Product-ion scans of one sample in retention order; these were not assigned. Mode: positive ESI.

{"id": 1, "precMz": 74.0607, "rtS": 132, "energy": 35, "mass": [56.0505, 74.0608], "rel": [83, 9999]}

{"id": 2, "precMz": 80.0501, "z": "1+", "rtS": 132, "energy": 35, "mass": [53.0395, 63.9986, 80.0501], "rel": [152, 84, 9999]}

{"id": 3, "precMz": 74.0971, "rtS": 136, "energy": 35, "mass": [56.0504, 74.0972], "rel": [119, 9999]}

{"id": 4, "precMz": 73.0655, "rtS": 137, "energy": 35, "mass": [50.1099, 52.1892, 53.0032, 54.6173, 55.0187, 55.0551, 62.3773, 68.2989, 73.0656], "rel": [363, 373, 525, 364, 407, 1562, 349, 366, 9999]}

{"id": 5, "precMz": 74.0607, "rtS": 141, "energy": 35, "mass": [56.0504, 74.0607], "rel": [143, 9999]}

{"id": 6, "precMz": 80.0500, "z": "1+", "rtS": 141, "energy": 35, "mass": [53.0394, 63.9985, 80.0501], "rel": [156, 96, 9999]}

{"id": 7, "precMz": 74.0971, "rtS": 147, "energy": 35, "mass": [53.9818, 56.0504, 74.0971], "rel": [70, 175, 9999]}

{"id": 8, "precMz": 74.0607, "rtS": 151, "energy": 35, "mass": [56.0504, 74.0608], "rel": [164, 9999]}

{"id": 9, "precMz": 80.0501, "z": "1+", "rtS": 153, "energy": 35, "mass": [53.0394, 63.9986, 80.0502], "rel": [159, 145, 9999]}

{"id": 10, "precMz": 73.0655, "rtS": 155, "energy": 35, "mass": [55.0551, 58.9356, 62.2742, 73.0655], "rel": [1572, 384, 425, 9999]}

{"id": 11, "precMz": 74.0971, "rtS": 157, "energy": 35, "mass": [56.0504, 74.0971], "rel": [99, 9999]}

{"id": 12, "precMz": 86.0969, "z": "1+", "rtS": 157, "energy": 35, "mass": [55.0551, 57.0581, 69.0342, 69.0707, 86.0970], "rel": [604, 422, 4138, 4050, 9999]}

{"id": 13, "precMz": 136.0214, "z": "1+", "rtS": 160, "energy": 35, "mass": [59.0500, 76.0311, 81.0704, 88.0584, 90.0178, 91.0548, 93.0704, 95.0861, 107.0857, 136.0216], "rel": [253, 158, 127, 106, 244, 133, 259, 104, 170, 9999]}

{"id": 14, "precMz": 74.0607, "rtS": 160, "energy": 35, "mass": [53.0031, 56.0504, 74.0608], "rel": [53, 122, 9999]}

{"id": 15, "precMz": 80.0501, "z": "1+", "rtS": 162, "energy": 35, "mass": [53.0395, 63.9986, 80.0501], "rel": [160, 81, 9999]}

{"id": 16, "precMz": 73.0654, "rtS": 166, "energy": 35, "mass": [51.0964, 53.0032, 55.0187, 55.0551, 64.7200, 73.0655], "rel": [192, 545, 390, 568, 246, 9999]}

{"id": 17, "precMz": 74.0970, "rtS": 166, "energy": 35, "mass": [56.0503, 74.0971], "rel": [325, 9999]}

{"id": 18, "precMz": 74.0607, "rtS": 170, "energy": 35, "mass": [56.0504, 74.0608], "rel": [289, 9999]}

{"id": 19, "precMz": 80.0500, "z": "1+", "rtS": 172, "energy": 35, "mass": [53.0395, 63.9986, 80.0501], "rel": [169, 84, 9999]}

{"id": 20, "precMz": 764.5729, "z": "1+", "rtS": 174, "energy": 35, "mass": [102.1281], "rel": [9999]}

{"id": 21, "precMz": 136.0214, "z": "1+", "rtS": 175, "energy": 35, "mass": [59.0500, 76.0311, 81.0705, 90.0178, 90.0465, 91.0547, 93.0705, 95.0860, 107.0857, 136.0216], "rel": [263, 84, 126, 217, 86, 122, 253, 103, 103, 9999]}

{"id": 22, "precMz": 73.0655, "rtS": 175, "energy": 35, "mass": [50.8073, 52.5770, 55.0551, 56.0504, 57.1869, 68.5273, 73.0655], "rel": [454, 382, 2541, 1140, 415, 714, 9999]}

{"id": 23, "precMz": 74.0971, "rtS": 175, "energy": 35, "mass": [56.0504, 74.0971], "rel": [665, 9999]}

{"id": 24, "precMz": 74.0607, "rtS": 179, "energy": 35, "mass": [56.0504, 74.0607], "rel": [412, 9999]}

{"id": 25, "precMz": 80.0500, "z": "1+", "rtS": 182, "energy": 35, "mass": [53.0394, 63.9986, 80.0501], "rel": [157, 117, 9999]}

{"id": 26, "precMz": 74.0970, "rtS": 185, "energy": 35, "mass": [56.0504, 72.0451, 74.0971], "rel": [829, 103, 9999]}

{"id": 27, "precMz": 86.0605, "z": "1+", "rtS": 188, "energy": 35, "mass": [57.0456, 69.0342, 69.0706, 86.0606], "rel": [68, 482, 157, 9999]}

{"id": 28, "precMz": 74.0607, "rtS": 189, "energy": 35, "mass": [56.0503, 74.0607], "rel": [428, 9999]}

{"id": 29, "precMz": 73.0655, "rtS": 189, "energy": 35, "mass": [50.5125, 53.0031, 55.0187, 55.0552, 56.0504, 57.0581, 73.0655], "rel": [319, 1940, 524, 2954, 2165, 525, 9999]}

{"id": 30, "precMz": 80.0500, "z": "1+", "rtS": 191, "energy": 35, "mass": [53.0394, 61.0114, 63.9985, 80.0501], "rel": [161, 59, 184, 9999]}

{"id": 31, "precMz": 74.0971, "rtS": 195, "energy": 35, "mass": [56.0504, 74.0971], "rel": [964, 9999]}

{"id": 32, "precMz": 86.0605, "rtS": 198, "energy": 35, "mass": [57.0456, 69.0342, 69.0706, 86.0606], "rel": [74, 511, 140, 9999]}

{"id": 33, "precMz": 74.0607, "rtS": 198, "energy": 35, "mass": [56.0503, 74.0607], "rel": [579, 9999]}

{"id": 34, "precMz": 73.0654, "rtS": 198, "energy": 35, "mass": [51.5130, 53.0031, 55.0551, 56.0504, 56.0586, 57.0581, 58.1480, 70.8627, 71.0304, 73.0654], "rel": [315, 1521, 3320, 2344, 392, 597, 337, 379, 334, 9999]}

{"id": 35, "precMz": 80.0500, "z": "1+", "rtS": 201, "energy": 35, "mass": [53.0395, 63.9985, 80.0501], "rel": [163, 158, 9999]}

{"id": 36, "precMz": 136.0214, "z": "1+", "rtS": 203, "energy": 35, "mass": [59.0500, 81.0704, 89.0251, 90.0178, 93.0702, 109.0108, 136.0215], "rel": [247, 99, 87, 326, 161, 86, 9999]}

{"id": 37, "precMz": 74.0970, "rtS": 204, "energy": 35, "mass": [56.0504, 74.0971], "rel": [740, 9999]}

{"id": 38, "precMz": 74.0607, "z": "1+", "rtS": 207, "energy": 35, "mass": [56.0505, 69.0823, 74.0608], "rel": [586, 65, 9999]}

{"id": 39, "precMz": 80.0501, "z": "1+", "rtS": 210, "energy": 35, "mass": [53.0394, 63.9985, 80.0501], "rel": [168, 66, 9999]}

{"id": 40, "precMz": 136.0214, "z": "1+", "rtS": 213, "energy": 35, "mass": [59.0500, 90.0177, 93.0704, 136.0215], "rel": [138, 248, 79, 9999]}

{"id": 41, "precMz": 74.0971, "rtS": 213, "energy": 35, "mass": [56.0504, 74.0971], "rel": [1189, 9999]}

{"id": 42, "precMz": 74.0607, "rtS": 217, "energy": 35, "mass": [56.0504, 74.0608], "rel": [784, 9999]}

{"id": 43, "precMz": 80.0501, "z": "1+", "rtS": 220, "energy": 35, "mass": [53.0395, 63.9986, 80.0502], "rel": [179, 88, 9999]}

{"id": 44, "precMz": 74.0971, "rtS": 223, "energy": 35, "mass": [56.0504, 74.0971], "rel": [982, 9999]}

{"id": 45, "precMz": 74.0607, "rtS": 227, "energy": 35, "mass": [56.0503, 74.0608], "rel": [632, 9999]}

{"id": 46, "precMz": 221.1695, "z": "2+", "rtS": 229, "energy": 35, "mass": [57.0707, 58.0660, 62.0609, 81.0705, 102.0917, 123.1169, 140.1432, 171.1252, 221.1695, 258.1697], "rel": [1383, 8705, 2666, 2365, 9999, 7480, 1935, 3811, 7172, 6982]}

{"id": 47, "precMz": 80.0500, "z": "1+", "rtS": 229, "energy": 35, "mass": [53.0395, 63.9985, 80.0501], "rel": [144, 64, 9999]}

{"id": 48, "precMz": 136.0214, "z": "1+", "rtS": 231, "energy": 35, "mass": [59.0499, 90.0178, 91.0547, 93.0703, 136.0215], "rel": [116, 227, 89, 89, 9999]}

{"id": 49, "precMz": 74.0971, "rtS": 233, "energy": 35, "mass": [56.0504, 72.0452, 74.0971], "rel": [799, 94, 9999]}

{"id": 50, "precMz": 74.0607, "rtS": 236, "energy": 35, "mass": [56.0504, 74.0607], "rel": [603, 9999]}

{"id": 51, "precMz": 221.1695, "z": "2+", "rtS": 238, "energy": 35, "mass": [58.0660, 62.0609, 81.0704, 102.0917, 123.1169, 140.1431, 171.1255, 221.1697, 258.1699, 302.1953], "rel": [7944, 2450, 2113, 9999, 6923, 1341, 1972, 8437, 7358, 1594]}

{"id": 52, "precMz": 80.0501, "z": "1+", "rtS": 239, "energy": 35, "mass": [53.0395, 63.9986, 80.0501], "rel": [148, 100, 9999]}

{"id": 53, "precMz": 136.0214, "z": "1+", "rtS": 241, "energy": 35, "mass": [59.0499, 76.0675, 88.0220, 89.0255, 90.0179, 91.0547, 107.0862, 136.0216], "rel": [192, 92, 87, 103, 310, 197, 106, 9999]}

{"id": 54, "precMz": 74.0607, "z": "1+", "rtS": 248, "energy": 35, "mass": [56.0504, 74.0608], "rel": [258, 9999]}

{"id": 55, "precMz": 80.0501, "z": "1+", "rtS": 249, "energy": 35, "mass": [53.0395, 63.9986, 80.0501], "rel": [164, 147, 9999]}

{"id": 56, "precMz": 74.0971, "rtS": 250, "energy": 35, "mass": [56.0504, 74.0971], "rel": [506, 9999]}

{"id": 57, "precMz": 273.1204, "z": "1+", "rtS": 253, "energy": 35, "mass": [136.0617, 137.0652, 138.0683, 273.1204], "rel": [9999, 2171, 787, 681]}

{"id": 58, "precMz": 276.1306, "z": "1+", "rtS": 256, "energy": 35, "mass": [57.0708, 59.0500, 71.0862, 85.1017, 138.0684, 139.0719, 140.0751, 276.1304], "rel": [1377, 2810, 1322, 1068, 9057, 9999, 5170, 826]}

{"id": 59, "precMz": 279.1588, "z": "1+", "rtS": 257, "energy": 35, "mass": [57.0708, 70.0659, 149.0233], "rel": [496, 1839, 9999]}

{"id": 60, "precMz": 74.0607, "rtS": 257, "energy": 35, "mass": [56.0504, 74.0608], "rel": [313, 9999]}

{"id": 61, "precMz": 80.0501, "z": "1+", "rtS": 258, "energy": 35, "mass": [53.0394, 61.0114, 63.9985, 80.0501], "rel": [138, 55, 189, 9999]}

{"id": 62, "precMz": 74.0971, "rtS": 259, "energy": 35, "mass": [56.0504, 74.0971], "rel": [448, 9999]}

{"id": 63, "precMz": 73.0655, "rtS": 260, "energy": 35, "mass": [53.0032, 55.0552, 56.0503, 56.7047, 57.0581, 73.0655], "rel": [769, 6865, 516, 405, 1104, 9999]}

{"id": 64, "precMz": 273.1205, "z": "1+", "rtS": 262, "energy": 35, "mass": [136.0618, 137.0653, 138.0684, 273.1202], "rel": [9999, 2226, 840, 660]}

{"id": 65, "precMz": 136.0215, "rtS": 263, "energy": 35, "mass": [59.0500, 76.0311, 93.0702, 119.0355, 136.0216], "rel": [334, 194, 170, 276, 9999]}

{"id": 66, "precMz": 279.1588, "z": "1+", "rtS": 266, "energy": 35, "mass": [57.0708, 70.0659, 149.0233, 150.0267], "rel": [586, 1055, 9999, 405]}

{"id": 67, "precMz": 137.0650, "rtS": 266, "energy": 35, "mass": [81.0705, 93.0702, 94.0404, 119.0353, 137.0657], "rel": [312, 334, 279, 927, 9999]}

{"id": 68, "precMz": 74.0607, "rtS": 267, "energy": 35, "mass": [56.0504, 74.0608], "rel": [222, 9999]}

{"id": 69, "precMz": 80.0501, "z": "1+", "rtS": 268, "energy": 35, "mass": [53.0395, 63.9985, 80.0501], "rel": [165, 203, 9999]}

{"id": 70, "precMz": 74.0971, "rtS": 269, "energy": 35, "mass": [56.0504, 74.0971], "rel": [556, 9999]}

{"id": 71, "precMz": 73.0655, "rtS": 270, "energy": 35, "mass": [52.6305, 53.0031, 55.0187, 55.0551, 56.0503, 57.0582, 60.2621, 67.4901, 73.0655], "rel": [254, 1329, 507, 6225, 296, 656, 292, 288, 9999]}

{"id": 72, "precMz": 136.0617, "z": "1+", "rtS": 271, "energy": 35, "mass": [119.0353, 136.0618], "rel": [115, 9999]}

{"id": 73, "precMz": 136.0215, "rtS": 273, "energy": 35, "mass": [119.0352, 136.0215], "rel": [2629, 9999]}

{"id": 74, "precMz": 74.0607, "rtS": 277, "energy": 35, "mass": [56.0503, 74.0607], "rel": [204, 9999]}

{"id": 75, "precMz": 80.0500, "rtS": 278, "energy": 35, "mass": [53.0395, 61.0115, 63.9986, 80.0501], "rel": [158, 61, 224, 9999]}

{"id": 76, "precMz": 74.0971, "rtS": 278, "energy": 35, "mass": [56.0503, 74.0971], "rel": [403, 9999]}

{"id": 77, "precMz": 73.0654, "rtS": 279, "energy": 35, "mass": [50.5902, 53.0030, 55.0551, 56.0504, 56.0584, 57.0581, 61.0487, 64.2820, 64.8791, 73.0655], "rel": [310, 519, 6703, 447, 668, 1720, 339, 325, 333, 9999]}

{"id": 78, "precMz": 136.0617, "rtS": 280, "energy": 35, "mass": [119.0353, 136.0618], "rel": [113, 9999]}

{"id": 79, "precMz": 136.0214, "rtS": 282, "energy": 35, "mass": [59.0500, 119.0353, 136.0215], "rel": [268, 353, 9999]}

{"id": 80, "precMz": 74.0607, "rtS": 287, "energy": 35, "mass": [56.0504, 74.0608], "rel": [260, 9999]}

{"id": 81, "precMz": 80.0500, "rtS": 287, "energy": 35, "mass": [53.0395, 61.0115, 63.9986, 80.0501], "rel": [163, 73, 265, 9999]}

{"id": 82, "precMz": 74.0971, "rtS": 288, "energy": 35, "mass": [56.0504, 72.0451, 74.0971], "rel": [594, 132, 9999]}

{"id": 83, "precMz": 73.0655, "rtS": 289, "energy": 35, "mass": [53.0031, 55.0551, 56.0503, 56.0584, 57.0582, 73.0655], "rel": [682, 7304, 656, 535, 1987, 9999]}

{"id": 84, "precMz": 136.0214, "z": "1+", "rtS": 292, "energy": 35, "mass": [59.0499, 76.0309, 81.0705, 88.0583, 90.0466, 91.0548, 93.0706, 119.0350, 136.0215], "rel": [252, 163, 122, 121, 148, 121, 213, 93, 9999]}

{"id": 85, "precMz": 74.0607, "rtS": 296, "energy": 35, "mass": [56.0503, 57.0343, 74.0607], "rel": [643, 275, 9999]}

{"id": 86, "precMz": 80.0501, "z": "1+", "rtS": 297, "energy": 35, "mass": [53.0395, 61.0114, 63.9985, 80.0501], "rel": [165, 81, 301, 9999]}

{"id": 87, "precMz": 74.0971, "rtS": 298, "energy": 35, "mass": [56.0504, 57.0343, 74.0971], "rel": [1933, 892, 9999]}

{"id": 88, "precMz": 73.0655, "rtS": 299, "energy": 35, "mass": [53.0031, 55.0551, 56.0502, 56.0583, 57.0345, 57.0582, 73.0655], "rel": [657, 9296, 2326, 480, 457, 2232, 9999]}

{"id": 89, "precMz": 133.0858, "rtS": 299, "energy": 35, "mass": [86.0970, 87.1002], "rel": [9999, 954]}

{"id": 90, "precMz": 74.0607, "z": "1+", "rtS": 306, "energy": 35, "mass": [56.0503, 74.0608], "rel": [165, 9999]}

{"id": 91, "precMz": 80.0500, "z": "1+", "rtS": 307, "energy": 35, "mass": [53.0395, 61.0115, 63.9985, 80.0501], "rel": [144, 79, 237, 9999]}

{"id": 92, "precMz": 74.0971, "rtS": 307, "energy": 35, "mass": [56.0504, 74.0971], "rel": [594, 9999]}

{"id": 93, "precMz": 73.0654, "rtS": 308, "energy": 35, "mass": [53.0031, 55.0188, 55.0551, 56.0504, 56.0586, 57.0581, 73.0655], "rel": [1772, 264, 6054, 467, 444, 1313, 9999]}

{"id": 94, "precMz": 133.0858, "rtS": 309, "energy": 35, "mass": [86.0970, 87.1002], "rel": [9999, 1013]}

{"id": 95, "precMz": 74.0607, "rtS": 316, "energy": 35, "mass": [56.0504, 74.0607], "rel": [167, 9999]}

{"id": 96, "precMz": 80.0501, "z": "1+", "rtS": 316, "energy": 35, "mass": [53.0395, 61.0115, 63.9986, 80.0501], "rel": [147, 73, 215, 9999]}

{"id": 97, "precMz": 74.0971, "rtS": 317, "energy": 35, "mass": [56.0504, 74.0971], "rel": [419, 9999]}

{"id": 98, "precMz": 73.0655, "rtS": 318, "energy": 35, "mass": [53.0031, 55.0551, 56.0503, 57.0581, 73.0655], "rel": [1348, 6205, 495, 1433, 9999]}

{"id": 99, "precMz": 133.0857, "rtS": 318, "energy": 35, "mass": [86.0970, 87.1002], "rel": [9999, 1166]}

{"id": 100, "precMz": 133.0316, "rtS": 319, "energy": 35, "mass": [86.0970, 87.1002], "rel": [9999, 923]}

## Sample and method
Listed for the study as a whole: Human (Intestinal bacteria), Mouse (Intestinal bacteria), Bacteroides (B.fragilis and B.thetaiotaomicron)
Mass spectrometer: Thermo Q-Exactive HF
Preparation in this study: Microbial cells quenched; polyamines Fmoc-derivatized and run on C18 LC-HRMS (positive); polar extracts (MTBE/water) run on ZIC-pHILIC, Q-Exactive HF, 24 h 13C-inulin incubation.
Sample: material: microbial cells; treatment: 13C-labelled inulin tracer; method: HILIC-HRMS; time: 24 h; sample source: Human feces
Title: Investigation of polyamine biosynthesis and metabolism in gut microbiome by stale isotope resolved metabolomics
